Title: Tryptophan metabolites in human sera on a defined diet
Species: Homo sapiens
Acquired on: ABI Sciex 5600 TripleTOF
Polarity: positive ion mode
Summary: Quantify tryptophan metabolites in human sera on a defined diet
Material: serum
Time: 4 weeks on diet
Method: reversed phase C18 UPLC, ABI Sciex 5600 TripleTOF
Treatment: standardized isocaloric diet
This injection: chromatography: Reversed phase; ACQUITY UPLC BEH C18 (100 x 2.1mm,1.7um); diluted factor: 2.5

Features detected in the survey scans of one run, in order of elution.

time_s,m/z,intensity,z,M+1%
754,319.265,1.2e2,-,-
757,256.257,1.1e3,-,-
757,266.243,5.8e2,-,-
757,241.208,5.5e2,-,-
757,430.349,5.0e2,-,-
757,278.241,3.0e2,-,-
757,301.253,2.4e2,-,-
757,351.255,1.4e2,-,-
759,381.276,9.1e2,-,-
759,225.174,5.6e2,-,-
759,469.346,5.5e2,-,-
759,209.177,4.8e2,-,-
759,427.365,4.1e2,-,-
759,315.255,3.9e2,-,-
759,341.275,3.3e2,-,-
759,293.248,3.0e2,-,-
759,351.331,2.2e2,-,-
759,283.223,1.6e2,-,-
759,326.215,1.4e2,-,-
759,237.135,1.4e2,-,-
761,409.396,5.6e2,-,-
761,319.228,5.0e2,-,-
761,491.370,4.8e2,-,-
761,364.328,3.9e2,-,-
761,305.198,3.8e2,-,-
761,333.209,3.6e2,-,-
761,481.305,3.6e2,-,-
761,279.229,3.1e2,-,-
761,409.272,3.0e2,-,-
761,269.280,2.8e2,-,-
761,293.208,2.3e2,-,-
761,97.109,2.2e2,-,-
761,328.050,2.1e2,-,-
761,467.374,1.7e2,-,-
764,350.274,1.2e3,-,-
764,449.396,7.7e2,-,-
764,368.287,7.1e2,-,-
764,331.233,6.0e2,-,-
764,328.289,5.9e2,-,-
764,279.266,5.2e2,-,-
